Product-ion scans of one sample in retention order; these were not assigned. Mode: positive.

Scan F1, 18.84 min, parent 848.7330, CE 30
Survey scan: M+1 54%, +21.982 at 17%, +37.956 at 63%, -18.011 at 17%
-----
89.9289/31
91.0541/51
95.0851/79
105.0701/44
107.0855/36
109.1006/59
119.0856/62
121.1015/39
131.0848/42
184.0738/100
222.9173/37
529.4282/74
580.1000/32
589.2388/34
589.5141/41
717.2393/38
-----

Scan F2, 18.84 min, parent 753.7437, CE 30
-----
88.1119/100
105.9153/13
164.0112/14
180.8330/13
184.0739/16
-----

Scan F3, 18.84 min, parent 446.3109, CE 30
-----
88.1119/100
96.8897/16
102.1276/24
419.8592/18
-----

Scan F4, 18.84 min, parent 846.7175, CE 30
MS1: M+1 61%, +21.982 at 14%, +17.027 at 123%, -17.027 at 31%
-----
95.0854/7
119.1020/6
135.1175/9
184.0731/100
185.8544/6
389.6559/6
510.0708/6
549.0332/7
549.4545/6
587.5018/11
743.4407/6
-----

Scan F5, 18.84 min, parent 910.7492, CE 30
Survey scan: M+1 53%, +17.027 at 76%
-----
95.0852/11
184.0729/100
192.8198/12
417.0780/12
-----

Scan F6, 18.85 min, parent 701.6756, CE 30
-----
89.0594/80
95.0851/49
109.1015/33
133.0861/100
300.9175/32
601.5984/32
-----

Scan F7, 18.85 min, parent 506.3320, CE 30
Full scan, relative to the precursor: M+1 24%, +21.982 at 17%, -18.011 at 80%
-----
76.1566/17
88.1119/100
114.2772/15
123.3874/15
184.3040/16
274.4394/15
335.6841/17
406.3525/15
-----

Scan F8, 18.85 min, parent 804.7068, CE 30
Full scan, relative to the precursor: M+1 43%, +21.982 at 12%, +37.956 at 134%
-----
88.1119/100
102.1281/16
152.9948/13
184.0738/53
210.1047/12
269.2035/15
323.7112/16
373.9969/13
405.8110/13
615.1964/17
663.6293/37
-----

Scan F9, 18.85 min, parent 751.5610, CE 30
-----
88.1119/100
89.1149/8
110.0001/6
430.4513/5
-----

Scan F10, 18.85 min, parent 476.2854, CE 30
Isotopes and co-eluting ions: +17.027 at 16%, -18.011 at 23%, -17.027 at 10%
-----
59.0603/35
88.1121/100
102.1274/39
127.1673/32
186.7889/28
308.7987/25
-----

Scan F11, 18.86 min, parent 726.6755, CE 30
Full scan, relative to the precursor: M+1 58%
-----
88.1118/16
110.0241/17
133.9533/13
278.2840/41
279.2679/17
296.2939/99
314.3035/24
661.3352/13
690.6756/23
708.6819/100
-----

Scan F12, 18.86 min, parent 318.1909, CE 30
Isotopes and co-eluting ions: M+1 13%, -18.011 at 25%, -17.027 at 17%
-----
99.0439/100
117.9577/66
166.9445/65
283.7203/67
-----

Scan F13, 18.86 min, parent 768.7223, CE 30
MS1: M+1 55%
-----
88.1119/100
-----

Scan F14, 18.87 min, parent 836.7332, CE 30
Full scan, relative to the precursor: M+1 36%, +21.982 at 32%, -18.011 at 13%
-----
88.1117/53
95.0853/52
109.1008/50
184.0728/77
519.4410/100
533.4610/64
547.4757/49
589.5192/79
603.5325/60
745.5358/36
811.9323/41
-----

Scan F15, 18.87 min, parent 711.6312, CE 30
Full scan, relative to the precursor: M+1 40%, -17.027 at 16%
-----
95.0853/30
134.0923/30
410.3341/48
411.3386/74
412.3397/54
424.3489/50
425.3528/100
426.3574/60
591.5157/29
592.5317/80
645.2677/32
-----

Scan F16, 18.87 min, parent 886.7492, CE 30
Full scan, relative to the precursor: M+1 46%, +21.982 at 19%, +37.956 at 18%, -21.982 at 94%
-----
95.0857/75
107.0852/65
117.0698/53
119.0856/54
121.1009/41
131.0854/57
133.1019/66
135.1172/100
145.1011/55
147.1176/51
184.0737/53
191.1398/37
356.8378/41
560.2106/36
567.4439/51
-----

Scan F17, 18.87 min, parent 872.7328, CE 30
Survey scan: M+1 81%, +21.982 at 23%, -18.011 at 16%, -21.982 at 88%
-----
184.0731/100
-----

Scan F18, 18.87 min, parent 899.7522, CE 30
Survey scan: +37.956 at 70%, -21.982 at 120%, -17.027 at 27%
-----
184.0753/100
188.0423/68
227.2784/71
586.4929/71
-----

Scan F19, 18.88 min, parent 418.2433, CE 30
-----
74.0963/55
75.3358/24
88.1118/100
102.1277/37
181.5646/24
247.5880/27
-----

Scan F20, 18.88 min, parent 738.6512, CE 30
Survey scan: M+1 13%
-----
102.1279/86
270.2138/81
472.6677/100
-----

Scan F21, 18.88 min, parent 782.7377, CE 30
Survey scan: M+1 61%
-----
102.1275/100
144.9574/4
184.0742/7
206.9309/4
223.2495/4
276.6970/4
631.3662/4
-----

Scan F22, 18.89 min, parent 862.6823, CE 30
-----
91.0547/31
93.0696/34
95.0853/60
97.1013/27
109.1011/62
123.1173/41
159.1184/30
184.0739/71
543.4330/39
545.4595/47
547.4739/67
549.4894/41
559.4739/49
601.5186/100
604.5079/28
653.6273/28
680.3742/30
785.4525/35
-----

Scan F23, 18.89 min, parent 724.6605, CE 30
-----
88.1120/100
150.8706/91
281.9646/83
426.3493/86
647.3558/80
-----

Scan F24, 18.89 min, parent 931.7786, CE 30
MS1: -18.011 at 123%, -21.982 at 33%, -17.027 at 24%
-----
109.1008/100
135.1163/63
149.1329/56
196.2404/44
261.2201/48
261.3177/42
283.0649/51
340.9788/47
-----

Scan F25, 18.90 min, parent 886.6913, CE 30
-----
92.9665/45
93.0697/100
95.0855/90
119.0851/78
121.1007/98
123.1174/56
131.0853/70
133.1004/56
135.1172/54
147.1177/47
159.1169/52
184.0730/46
201.1641/66
269.7609/43
312.3719/45
328.9539/44
575.5004/53
859.7758/42
-----

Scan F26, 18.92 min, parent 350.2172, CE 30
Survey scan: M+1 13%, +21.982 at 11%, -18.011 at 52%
-----
64.7784/96
81.6772/96
92.9703/100
-----

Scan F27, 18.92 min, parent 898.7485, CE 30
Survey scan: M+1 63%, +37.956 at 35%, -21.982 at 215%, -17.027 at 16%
-----
123.1175/22
157.1650/16
184.0731/100
585.4829/21
-----

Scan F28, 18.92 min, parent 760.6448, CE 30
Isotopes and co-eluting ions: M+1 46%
-----
81.0698/66
89.0597/53
91.0549/29
95.0855/100
97.1016/33
109.1011/78
121.1014/34
133.0864/53
164.1549/29
184.0733/63
377.1537/31
437.3635/47
461.3589/54
463.3719/35
465.3929/53
491.4123/60
517.4225/59
585.4921/36
-----

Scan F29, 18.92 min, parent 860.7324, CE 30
-----
91.0542/52
93.0697/53
95.0853/68
109.1010/57
117.0700/65
119.0851/68
121.1011/66
123.1173/40
131.0858/47
133.1018/49
135.1168/42
184.0743/100
185.1316/41
201.1636/77
257.2123/71
541.4288/56
547.4691/39
549.4912/71
-----

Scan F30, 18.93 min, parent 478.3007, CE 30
-----
88.1118/100
-----

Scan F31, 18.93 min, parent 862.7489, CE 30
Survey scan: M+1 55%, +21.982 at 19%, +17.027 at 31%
-----
95.0856/86
109.1013/55
121.1003/59
123.1164/42
184.0735/77
261.2211/40
483.8526/36
545.4598/59
547.4704/80
556.1628/36
559.4706/100
563.4601/39
587.4947/55
-----

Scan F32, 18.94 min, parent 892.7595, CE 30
-----
95.0856/100
109.1015/75
121.1007/53
135.1169/35
145.1008/30
149.1329/39
184.0735/89
205.2551/29
277.2183/34
325.2748/34
467.4460/49
485.1971/34
559.4760/47
563.5092/44
573.4859/34
575.4969/29
751.6656/65
765.0148/32
-----

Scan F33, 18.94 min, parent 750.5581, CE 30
-----
88.1119/100
184.0738/5
-----

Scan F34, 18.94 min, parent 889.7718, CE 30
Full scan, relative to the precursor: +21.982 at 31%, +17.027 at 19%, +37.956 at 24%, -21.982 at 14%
-----
93.0702/30
95.0854/100
100.9121/34
104.0525/32
109.1012/57
121.1014/41
131.0863/41
184.0737/63
287.2354/42
325.2714/36
370.1212/28
375.2874/34
550.4998/41
648.7394/32
681.2186/43
798.0864/33
-----

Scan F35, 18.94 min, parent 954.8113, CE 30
-----
107.9834/90
179.7918/81
223.0492/94
603.5404/100
-----

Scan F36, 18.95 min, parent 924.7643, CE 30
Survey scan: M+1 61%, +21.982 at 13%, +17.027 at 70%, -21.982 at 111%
-----
105.0702/44
107.0851/39
117.0696/58
119.0855/71
121.1011/79
131.0858/96
133.1008/48
135.1165/50
145.1015/48
147.1173/42
159.1172/42
184.0736/100
185.0765/41
201.1640/59
325.2758/35
589.5144/64
605.4650/46
611.5109/44
-----

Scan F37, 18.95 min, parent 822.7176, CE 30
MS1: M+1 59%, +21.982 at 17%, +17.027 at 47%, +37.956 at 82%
-----
93.0701/62
95.0853/100
109.1014/60
135.1161/57
184.0740/98
185.2139/52
480.0065/59
519.4524/90
535.4724/64
561.4865/68
563.4865/75
589.5242/73
-----

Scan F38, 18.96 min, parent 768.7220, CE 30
-----
88.1120/100
184.0728/13
192.7984/9
365.3206/10
452.3579/13
-----

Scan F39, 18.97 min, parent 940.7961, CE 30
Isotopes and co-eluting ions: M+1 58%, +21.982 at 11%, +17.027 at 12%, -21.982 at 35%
-----
135.1167/100
219.8434/74
370.8841/66
511.7713/65
589.5219/76
603.7194/62
740.5212/69
937.1644/65
-----

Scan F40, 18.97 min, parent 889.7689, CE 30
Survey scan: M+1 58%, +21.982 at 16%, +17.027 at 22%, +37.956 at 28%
-----
95.0855/59
109.1013/35
121.1010/62
135.1162/35
161.1327/36
179.9949/38
184.0737/100
325.2691/44
358.1003/33
445.9441/33
573.4886/42
575.4937/45
587.5003/39
589.4182/67
665.4578/46
815.9431/33
-----

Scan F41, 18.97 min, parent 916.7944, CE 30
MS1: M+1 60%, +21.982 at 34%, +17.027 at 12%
-----
133.1013/100
349.1817/82
539.6746/80
589.5231/91
-----

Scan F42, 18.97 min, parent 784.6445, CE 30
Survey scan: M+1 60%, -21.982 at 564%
-----
83.0862/35
126.9844/39
184.0740/100
457.1936/35
702.6441/42
-----

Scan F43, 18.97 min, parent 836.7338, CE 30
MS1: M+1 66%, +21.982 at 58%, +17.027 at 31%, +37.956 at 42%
-----
93.0696/57
95.0856/73
109.1009/58
121.1014/55
133.1008/43
161.1328/58
184.0734/100
337.3291/47
543.4410/53
575.5012/60
642.3212/50
-----

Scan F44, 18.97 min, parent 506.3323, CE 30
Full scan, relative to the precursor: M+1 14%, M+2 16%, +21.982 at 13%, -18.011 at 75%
-----
88.1120/100
89.6042/16
90.8642/16
93.4636/13
142.3436/16
164.2733/14
222.4525/15
224.4537/14
251.6309/17
263.4442/14
312.5570/16
-----

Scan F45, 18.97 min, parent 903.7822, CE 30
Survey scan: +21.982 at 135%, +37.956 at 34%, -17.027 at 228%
-----
95.0857/74
109.1013/43
290.9976/45
293.2107/100
575.5087/51
584.4602/43
768.8184/41
-----

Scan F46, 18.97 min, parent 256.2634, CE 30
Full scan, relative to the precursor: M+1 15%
-----
167.8679/12
179.7821/16
256.2631/100
-----

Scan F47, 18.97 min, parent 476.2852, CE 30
-----
75.0069/26
88.1119/100
102.1272/42
106.9956/30
337.7687/29
439.4934/29
-----

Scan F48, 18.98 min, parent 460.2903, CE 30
-----
88.1119/100
102.1276/39
119.0852/97
159.0652/76
206.8693/30
383.3158/68
441.1563/25
-----

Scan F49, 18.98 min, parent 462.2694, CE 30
-----
58.1217/21
58.8719/21
73.5326/22
80.5478/29
88.1121/100
101.5480/22
102.1272/59
104.4356/22
118.3570/23
382.5089/24
-----

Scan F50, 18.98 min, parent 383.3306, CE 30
-----
88.1121/19
143.8354/15
228.4116/18
383.3290/100
-----

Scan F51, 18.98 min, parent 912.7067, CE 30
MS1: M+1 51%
-----
105.0699/85
107.0854/67
109.1010/37
117.0696/65
119.0856/55
121.1013/93
131.0854/70
133.1010/72
135.1166/53
145.1010/51
147.1168/51
159.1163/39
161.1327/73
173.1325/43
184.0736/44
185.1332/42
575.5034/90
599.5009/100
-----

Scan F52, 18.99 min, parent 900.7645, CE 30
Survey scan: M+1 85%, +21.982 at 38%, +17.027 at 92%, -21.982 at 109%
-----
95.0860/87
105.0705/53
107.0861/51
121.1016/63
184.0731/100
248.2161/55
563.5020/100
-----

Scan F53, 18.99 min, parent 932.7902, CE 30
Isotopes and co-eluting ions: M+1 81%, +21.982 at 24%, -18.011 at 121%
-----
102.1279/86
109.1016/100
575.5103/64
601.5066/93
856.2013/63
-----

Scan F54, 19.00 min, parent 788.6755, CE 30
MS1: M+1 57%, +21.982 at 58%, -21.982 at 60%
-----
101.0140/22
159.5547/25
162.2849/22
184.0734/100
313.4697/26
-----

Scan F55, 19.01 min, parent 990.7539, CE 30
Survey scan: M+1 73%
-----
118.9769/85
126.1170/79
179.1338/92
184.0980/91
184.9271/88
194.2159/81
233.7495/91
240.0518/86
240.9991/85
371.1714/99
400.2166/100
502.2957/92
570.3875/83
618.8033/86
635.8857/85
844.8376/83
849.7723/85
895.8129/83
-----

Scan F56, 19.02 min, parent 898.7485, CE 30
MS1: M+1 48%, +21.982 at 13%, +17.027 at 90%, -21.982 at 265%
-----
95.0859/29
111.1182/14
117.0129/12
139.1306/14
145.0807/14
179.1441/14
184.0725/100
298.0640/13
305.8146/14
587.4993/19
-----

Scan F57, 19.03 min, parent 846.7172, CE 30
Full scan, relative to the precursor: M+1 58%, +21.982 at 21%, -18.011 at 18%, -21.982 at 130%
-----
95.0855/6
157.0271/6
166.0928/6
184.0731/100
535.4700/6
561.4590/8
589.5212/8
-----

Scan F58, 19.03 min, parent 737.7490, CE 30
-----
88.1119/100
668.0185/9
-----

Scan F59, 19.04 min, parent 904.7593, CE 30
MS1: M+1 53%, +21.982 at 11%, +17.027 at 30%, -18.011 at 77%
-----
95.0853/94
109.1009/62
121.1012/52
133.1010/38
135.1170/61
137.1334/43
146.1841/41
149.1329/46
159.1176/36
184.0737/45
261.2216/50
293.2110/100
575.5024/70
585.4929/59
589.5157/56
820.6918/38
-----

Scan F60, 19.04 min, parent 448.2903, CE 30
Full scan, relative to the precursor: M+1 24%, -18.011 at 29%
-----
88.1118/100
97.0653/13
102.1283/16
185.7170/12
218.5051/11
-----

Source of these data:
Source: Caenorhabditis elegans
Instrument: Thermo Orbitrap ID-X Tribrid
Material: whole worms (day 1 adults)
Time: day 1 adult
Method: positive mode lipidomics, C18
Medium: NGM plates with OP50, 51 mM NaCl
Genotype: wild type
Run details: sample source: C.Elegans tissue
Study: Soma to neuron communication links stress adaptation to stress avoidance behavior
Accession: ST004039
